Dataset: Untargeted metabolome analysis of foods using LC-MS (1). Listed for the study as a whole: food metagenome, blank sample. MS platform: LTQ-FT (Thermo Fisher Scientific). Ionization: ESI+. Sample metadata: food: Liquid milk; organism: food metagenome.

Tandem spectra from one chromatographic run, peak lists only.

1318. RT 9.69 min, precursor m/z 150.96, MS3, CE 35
<mz_array>109.9651 127.8181 146.0147</mz_array>
<intensity_array>10000 831 213</intensity_array>

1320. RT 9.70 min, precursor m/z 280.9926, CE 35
<mz_array>239.7870</mz_array>
<intensity_array>10000</intensity_array>

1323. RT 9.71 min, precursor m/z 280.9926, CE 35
<mz_array>240.9699 239.9731 254.0974 254.8931 273.1892 236.2539 267.1190 239.2199 167.1124 223.9622</mz_array>
<intensity_array>10000 1917 717 627 588 514 461 382 288 254</intensity_array>

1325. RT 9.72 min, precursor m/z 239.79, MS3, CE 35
<mz_array>198.8934 216.7511</mz_array>
<intensity_array>10000 861</intensity_array>

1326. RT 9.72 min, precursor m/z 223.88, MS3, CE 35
<mz_array>182.9190 200.8967</mz_array>
<intensity_array>10000 1982</intensity_array>

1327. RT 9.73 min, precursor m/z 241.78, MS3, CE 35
<mz_array>223.9269</mz_array>
<intensity_array>10000</intensity_array>

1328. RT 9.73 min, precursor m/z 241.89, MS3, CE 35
<mz_array>200.9362 182.9900 196.0566 218.7774 213.9691 231.7344</mz_array>
<intensity_array>10000 9282 4248 1055 745 220</intensity_array>

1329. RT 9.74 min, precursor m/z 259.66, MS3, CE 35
<mz_array>242.1167</mz_array>
<intensity_array>10000</intensity_array>

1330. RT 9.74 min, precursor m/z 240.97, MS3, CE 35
<mz_array>199.9366 217.7868 198.9852 182.8330 212.7638 195.0995 197.0922</mz_array>
<intensity_array>10000 2000 1187 736 709 418 414</intensity_array>

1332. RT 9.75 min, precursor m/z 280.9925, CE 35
<mz_array>239.8358 263.0468</mz_array>
<intensity_array>10000 267</intensity_array>

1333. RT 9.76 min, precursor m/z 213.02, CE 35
<mz_array>194.9068 152.9561 185.1456 148.9601 194.1897 183.0511 207.7630 135.0788</mz_array>
<intensity_array>10000 7373 4048 3477 2646 1785 1228 1158</intensity_array>

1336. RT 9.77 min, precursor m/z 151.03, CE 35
<mz_array>109.8481 127.8677 130.4316</mz_array>
<intensity_array>10000 547 458</intensity_array>

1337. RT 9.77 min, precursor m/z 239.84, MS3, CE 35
<mz_array>198.9774 216.9003 169.8446</mz_array>
<intensity_array>10000 790 200</intensity_array>

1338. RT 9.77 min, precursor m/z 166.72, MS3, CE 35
<mz_array>125.9412 143.5737 109.0363 138.9796 120.9410</mz_array>
<intensity_array>10000 724 371 321 304</intensity_array>

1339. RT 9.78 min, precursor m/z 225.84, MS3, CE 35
<mz_array>184.9148 202.8980 184.0745</mz_array>
<intensity_array>10000 1808 547</intensity_array>

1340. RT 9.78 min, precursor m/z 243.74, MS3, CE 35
<mz_array>225.9840</mz_array>
<intensity_array>10000</intensity_array>

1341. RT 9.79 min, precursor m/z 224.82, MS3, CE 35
<mz_array>183.9234 201.9333 182.9538 200.8370 219.9238</mz_array>
<intensity_array>10000 1897 1470 390 208</intensity_array>

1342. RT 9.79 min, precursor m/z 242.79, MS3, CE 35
<mz_array>137.5582</mz_array>
<intensity_array>10000</intensity_array>

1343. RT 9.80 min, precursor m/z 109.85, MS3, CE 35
<mz_array>65.9187 81.9878 68.8567</mz_array>
<intensity_array>10000 2659 784</intensity_array>

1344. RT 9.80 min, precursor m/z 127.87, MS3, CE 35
<mz_array>109.7971</mz_array>
<intensity_array>10000</intensity_array>

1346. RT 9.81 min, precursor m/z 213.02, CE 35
<mz_array>166.8757 172.0393 195.0866 149.0466 153.0598</mz_array>
<intensity_array>10000 1032 822 302 241</intensity_array>

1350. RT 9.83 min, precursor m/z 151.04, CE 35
<mz_array>109.8363 130.3948 127.7455 139.3345</mz_array>
<intensity_array>10000 632 515 267</intensity_array>

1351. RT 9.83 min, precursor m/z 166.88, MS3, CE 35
<mz_array>125.8849 143.7775</mz_array>
<intensity_array>10000 423</intensity_array>

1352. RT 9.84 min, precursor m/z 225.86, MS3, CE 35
<mz_array>184.8465 202.7955</mz_array>
<intensity_array>10000 1711</intensity_array>

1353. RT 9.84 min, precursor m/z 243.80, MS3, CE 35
<mz_array>225.5476</mz_array>
<intensity_array>10000</intensity_array>

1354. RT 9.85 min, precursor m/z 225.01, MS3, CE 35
<mz_array>183.9710 201.7941 182.9841 219.8286</mz_array>
<intensity_array>10000 1470 493 224</intensity_array>

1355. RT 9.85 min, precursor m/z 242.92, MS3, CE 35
<mz_array>206.8101 224.8188</mz_array>
<intensity_array>10000 4836</intensity_array>

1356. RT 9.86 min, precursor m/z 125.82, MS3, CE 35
<mz_array>84.8315</mz_array>
<intensity_array>10000</intensity_array>

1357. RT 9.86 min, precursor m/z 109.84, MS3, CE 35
<mz_array>65.9249 81.9149 68.8875</mz_array>
<intensity_array>10000 2798 943</intensity_array>

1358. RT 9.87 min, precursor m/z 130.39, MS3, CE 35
<mz_array>109.9885 118.8020 121.5058 101.4297 127.8155 112.5926 120.8052</mz_array>
<intensity_array>10000 6172 3938 1521 975 537 323</intensity_array>

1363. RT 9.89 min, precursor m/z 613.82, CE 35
<mz_array>566.8418 443.3082 605.2933 525.4505 607.1013</mz_array>
<intensity_array>10000 9062 6938 5874 5225</intensity_array>

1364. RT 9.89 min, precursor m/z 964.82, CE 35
<mz_array>718.7845</mz_array>
<intensity_array>10000</intensity_array>

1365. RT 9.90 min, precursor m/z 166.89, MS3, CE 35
<mz_array>125.8183</mz_array>
<intensity_array>10000</intensity_array>

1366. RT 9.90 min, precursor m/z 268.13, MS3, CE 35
<mz_array>212.0981 252.2462 120.0179</mz_array>
<intensity_array>10000 537 204</intensity_array>

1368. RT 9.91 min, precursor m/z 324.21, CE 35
<mz_array>268.1383 212.0999</mz_array>
<intensity_array>10000 250</intensity_array>

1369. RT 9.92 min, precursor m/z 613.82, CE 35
<mz_array>524.0611 253.8690 461.5209 512.5956 261.0611 408.8057</mz_array>
<intensity_array>10000 3083 2191 2117 1733 1118</intensity_array>

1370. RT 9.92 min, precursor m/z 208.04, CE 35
<mz_array>166.9256 195.8287 190.0290 145.9865 162.1168 184.9677 113.8658 191.1436 150.9500 133.9360 152.1456 133.1665 164.0724 145.1875</mz_array>
<intensity_array>10000 1384 1116 1100 551 544 457 432 375 366 365 311 297 229</intensity_array>

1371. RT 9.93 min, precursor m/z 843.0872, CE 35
<mz_array>669.3483</mz_array>
<intensity_array>10000</intensity_array>

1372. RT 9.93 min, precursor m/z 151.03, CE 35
<mz_array>127.9288 89.0592 132.9957</mz_array>
<intensity_array>10000 807 305</intensity_array>

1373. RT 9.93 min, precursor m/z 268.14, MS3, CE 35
<mz_array>212.0603 252.2484</mz_array>
<intensity_array>10000 414</intensity_array>

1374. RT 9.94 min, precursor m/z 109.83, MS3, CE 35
<mz_array>65.8885 81.9310 68.7624</mz_array>
<intensity_array>10000 1315 526</intensity_array>

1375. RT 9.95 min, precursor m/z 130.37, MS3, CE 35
<mz_array>109.9491 118.9072 121.4684 112.2998 60.9431</mz_array>
<intensity_array>10000 4172 3999 267 225</intensity_array>

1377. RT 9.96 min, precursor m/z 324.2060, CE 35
<mz_array>268.1131 212.1234</mz_array>
<intensity_array>10000 214</intensity_array>

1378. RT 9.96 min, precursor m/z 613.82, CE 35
<mz_array>597.3245 499.0502 537.6008 590.5738 578.1153</mz_array>
<intensity_array>10000 9272 5278 5273 3923</intensity_array>

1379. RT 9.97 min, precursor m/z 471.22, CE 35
<mz_array>453.1871 435.1632 255.2896 225.1674 392.1200 457.7030 273.2701</mz_array>
<intensity_array>10000 1626 1533 1014 540 328 265</intensity_array>

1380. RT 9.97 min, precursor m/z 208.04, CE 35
<mz_array>166.8209 162.0196 179.8575 184.8448 196.1886 151.0605 191.0138 202.9258</mz_array>
<intensity_array>10000 3025 1259 1011 961 665 496 334</intensity_array>

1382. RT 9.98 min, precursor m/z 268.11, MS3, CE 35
<mz_array>212.0161 252.2028</mz_array>
<intensity_array>10000 597</intensity_array>

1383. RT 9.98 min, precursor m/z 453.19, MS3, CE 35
<mz_array>225.1649 435.3987 273.2064 255.0647 392.6982 192.2088 256.1105 291.4769 147.1436 417.3015 208.1531 129.9989 238.2519</mz_array>
<intensity_array>10000 8433 6626 4644 1436 1232 1027 909 762 569 532 490 302</intensity_array>

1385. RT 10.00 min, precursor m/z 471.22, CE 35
<mz_array>453.3018 225.1389 435.2910 447.8760 273.2778 456.9194 255.2300</mz_array>
<intensity_array>10000 4290 3621 378 297 260 212</intensity_array>

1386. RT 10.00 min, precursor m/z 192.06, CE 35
<mz_array>150.9924 149.8518 156.0356 142.9663</mz_array>
<intensity_array>10000 4868 1744 1699</intensity_array>

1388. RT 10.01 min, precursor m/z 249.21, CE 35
<mz_array>173.0214 188.8543 231.0769 114.9153 219.0235 174.9971 116.9885 159.0403 203.0974 100.9549 113.9807 200.8989 128.8832 193.1658</mz_array>
<intensity_array>10000 4434 2529 2137 1514 1284 679 647 608 462 317 311 290 290</intensity_array>

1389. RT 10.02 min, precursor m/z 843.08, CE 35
<mz_array>334.6802 822.4644</mz_array>
<intensity_array>10000 1898</intensity_array>

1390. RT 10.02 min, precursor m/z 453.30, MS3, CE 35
<mz_array>225.1564 435.1858 273.2077 256.0728 291.3255 147.0985 230.0851 130.0580</mz_array>
<intensity_array>10000 7793 4585 2969 1979 1676 620 349</intensity_array>

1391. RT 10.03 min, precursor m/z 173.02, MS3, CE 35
<mz_array>117.0526 114.7738 58.9956</mz_array>
<intensity_array>10000 1247 947</intensity_array>

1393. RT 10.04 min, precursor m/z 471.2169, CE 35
<mz_array>453.3718 435.3499 225.1732 452.7688 146.9300 273.1848</mz_array>
<intensity_array>10000 5972 5107 587 435 312</intensity_array>

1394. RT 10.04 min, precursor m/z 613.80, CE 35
<mz_array>605.4964 575.3643 571.8553 501.0427 558.2127</mz_array>
<intensity_array>10000 5298 5254 2490 1082</intensity_array>

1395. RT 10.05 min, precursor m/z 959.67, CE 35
<mz_array>944.0521 878.9246</mz_array>
<intensity_array>10000 3745</intensity_array>

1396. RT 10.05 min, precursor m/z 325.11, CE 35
<mz_array>269.1586 268.2146 288.9742 307.1767 213.1942 271.3130 282.9304 212.0967 288.3192 243.0443 162.9079</mz_array>
<intensity_array>10000 8193 1576 610 477 355 295 286 241 221 205</intensity_array>

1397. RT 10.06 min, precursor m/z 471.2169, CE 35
<mz_array>453.8855 454.4971 436.3189 226.1311 431.3352 425.2339 225.0050 147.0839 448.5326 418.3588</mz_array>
<intensity_array>10000 3396 3174 2666 1597 1219 550 549 542 514</intensity_array>

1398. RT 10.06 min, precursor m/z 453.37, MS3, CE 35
<mz_array>225.1765 435.2087 273.2308 255.3665 333.8994 204.5162 291.3830 146.2140 193.2429 146.9399</mz_array>
<intensity_array>10000 8218 4663 670 628 573 447 376 369 314</intensity_array>

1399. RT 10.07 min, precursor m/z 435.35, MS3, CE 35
<mz_array>225.1860 273.1523 255.0734 192.0405 315.2334 179.3116 418.0707 209.0629 399.5634</mz_array>
<intensity_array>10000 1321 1118 789 500 431 245 214 209</intensity_array>

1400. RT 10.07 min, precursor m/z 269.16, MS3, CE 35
<mz_array>213.1429 212.0631 253.1109 184.9839</mz_array>
<intensity_array>10000 2139 1387 213</intensity_array>

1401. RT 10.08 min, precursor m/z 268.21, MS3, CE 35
<mz_array>212.0635 252.2895 213.2415 253.4228</mz_array>
<intensity_array>10000 733 716 292</intensity_array>

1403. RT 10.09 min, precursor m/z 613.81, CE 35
<mz_array>590.1353 473.5317 359.0256 504.8635</mz_array>
<intensity_array>10000 7373 5054 2607</intensity_array>

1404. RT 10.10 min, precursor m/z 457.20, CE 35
<mz_array>439.2985 421.2432 403.1475 211.1122 259.0316 398.0491 241.1481 434.0817 193.1573</mz_array>
<intensity_array>10000 4636 1378 663 461 412 399 348 310</intensity_array>

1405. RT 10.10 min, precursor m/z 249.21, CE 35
<mz_array>172.9838 189.0039 231.0368 116.9426 174.9314 202.9566 100.9008 218.9801 200.8810 193.1578 236.8558 227.9888 159.0621 192.2146</mz_array>
<intensity_array>10000 3435 2112 954 822 749 652 573 555 520 425 334 333 313</intensity_array>

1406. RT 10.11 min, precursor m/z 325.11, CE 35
<mz_array>269.2871 268.1619 288.8601 307.3220 271.2205 309.3193 212.2173 258.9039</mz_array>
<intensity_array>10000 7065 1324 655 349 334 306 207</intensity_array>

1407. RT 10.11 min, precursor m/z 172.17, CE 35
<mz_array>130.8428 151.1117 129.0263 113.1094</mz_array>
<intensity_array>10000 5391 1279 543</intensity_array>

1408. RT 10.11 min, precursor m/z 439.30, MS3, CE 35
<mz_array>421.1490 211.1236 241.3733 422.3771 224.2601 193.1329 259.2415 133.1731 326.2185 417.0019 145.6550 421.7682</mz_array>
<intensity_array>10000 3086 1589 1238 1017 858 481 455 448 397 235 212</intensity_array>

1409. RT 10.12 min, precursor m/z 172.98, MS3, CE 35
<mz_array>116.7039 58.8591 142.8237</mz_array>
<intensity_array>10000 3904 1395</intensity_array>

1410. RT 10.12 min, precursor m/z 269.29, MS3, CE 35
<mz_array>213.1685 212.1735 252.9548</mz_array>
<intensity_array>10000 3394 457</intensity_array>

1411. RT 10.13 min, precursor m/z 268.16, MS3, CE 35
<mz_array>212.0501 252.1514 213.1321 149.0957</mz_array>
<intensity_array>10000 1105 905 252</intensity_array>

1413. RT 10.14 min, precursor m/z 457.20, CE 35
<mz_array>439.2376 421.2104 211.1969 403.2685 259.1666 440.1931 241.1859 193.1320</mz_array>
<intensity_array>10000 6265 889 851 462 274 260 242</intensity_array>

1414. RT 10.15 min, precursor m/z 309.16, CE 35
<mz_array>291.1734 273.0457 225.1655 146.9879 303.0744</mz_array>
<intensity_array>10000 2681 1046 240 229</intensity_array>

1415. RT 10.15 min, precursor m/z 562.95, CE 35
<mz_array>467.0605 465.8873 469.2463</mz_array>
<intensity_array>10000 9663 4023</intensity_array>

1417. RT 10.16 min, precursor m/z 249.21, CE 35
<mz_array>173.0422 230.9459 189.0488 114.8570 116.8722 219.0688 175.0249 228.0764 158.8707 184.9634 182.8834 229.0974 171.1058 213.1575</mz_array>
<intensity_array>10000 4614 2094 1927 1094 732 690 605 542 472 364 341 315 284</intensity_array>

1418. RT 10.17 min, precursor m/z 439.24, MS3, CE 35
<mz_array>421.2681 259.2259 211.1460 241.2284 132.8792 301.1947 377.0728 193.0665 277.3034 224.2747 197.0851</mz_array>
<intensity_array>10000 2976 1924 1460 712 704 445 346 341 283 205</intensity_array>

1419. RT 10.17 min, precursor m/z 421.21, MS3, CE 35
<mz_array>211.0117 241.0242 259.3584 165.1193 178.2268 377.3157 308.3751 194.0623 404.4344 242.2822</mz_array>
<intensity_array>10000 5674 2583 2266 1902 1506 1351 1345 1318 1241</intensity_array>

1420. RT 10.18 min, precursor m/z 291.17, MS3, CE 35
<mz_array>273.1716 225.0573 128.0524 255.3419 129.8726 210.2114 161.9864 146.9409 213.3228 256.2610</mz_array>
<intensity_array>10000 8071 1908 1257 715 512 301 255 224 205</intensity_array>

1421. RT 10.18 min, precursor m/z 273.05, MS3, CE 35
<mz_array>225.1870 237.1887 128.0178 129.0151 255.1395</mz_array>
<intensity_array>10000 1954 1437 531 403</intensity_array>

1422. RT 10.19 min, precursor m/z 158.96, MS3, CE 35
<mz_array>96.8826 114.7919 128.9171 117.9833</mz_array>
<intensity_array>10000 2593 328 206</intensity_array>

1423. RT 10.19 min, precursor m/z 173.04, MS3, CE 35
<mz_array>98.9942 59.0068 116.8432 114.5052</mz_array>
<intensity_array>10000 7407 6216 5962</intensity_array>

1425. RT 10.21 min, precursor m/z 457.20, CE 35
<mz_array>439.3147 421.1828 211.1815 241.2591 403.0544 133.0738 258.2860</mz_array>
<intensity_array>10000 6802 733 659 606 232 209</intensity_array>

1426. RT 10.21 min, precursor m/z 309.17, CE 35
<mz_array>291.2617 273.0996 225.0888 300.3078 158.9708</mz_array>
<intensity_array>10000 3438 2214 357 279</intensity_array>

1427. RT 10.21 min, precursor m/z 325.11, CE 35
<mz_array>268.1535 269.2233 288.7085 307.2480 162.9954 212.0767</mz_array>
<intensity_array>10000 8193 726 293 286 214</intensity_array>

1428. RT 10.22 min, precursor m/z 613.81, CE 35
<mz_array>570.3583 577.1816</mz_array>
<intensity_array>10000 3198</intensity_array>

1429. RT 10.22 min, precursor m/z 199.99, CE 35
<mz_array>158.9345 191.0603 155.0035</mz_array>
<intensity_array>10000 571 204</intensity_array>

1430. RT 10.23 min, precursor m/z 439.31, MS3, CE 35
<mz_array>421.2030 211.0739 241.1846 422.2703 259.1454 223.0966 240.3304 308.3646 162.3461 326.2489 403.0554 242.3170</mz_array>
<intensity_array>10000 2561 1521 1433 446 410 389 344 330 320 272 209</intensity_array>

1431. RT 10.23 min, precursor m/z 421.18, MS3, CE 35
<mz_array>241.1798 259.1276 211.0899 301.0730 242.2731 403.4099 404.2606 223.0949 179.2828 375.1555</mz_array>
<intensity_array>10000 6797 4526 3523 3088 2617 1941 1368 594 486</intensity_array>

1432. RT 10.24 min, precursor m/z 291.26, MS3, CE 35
<mz_array>225.1556 273.0894 130.0493 210.1618 255.0670 127.7818 213.2551 279.4278</mz_array>
<intensity_array>10000 8599 1151 807 645 594 519 253</intensity_array>

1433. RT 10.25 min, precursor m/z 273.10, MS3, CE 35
<mz_array>225.1099 128.0569 227.2304 255.2155 256.2155 195.1152 128.8941 192.0208 136.9397 179.0956 210.9372</mz_array>
<intensity_array>10000 3220 1602 1548 1261 1099 958 600 476 303 230</intensity_array>
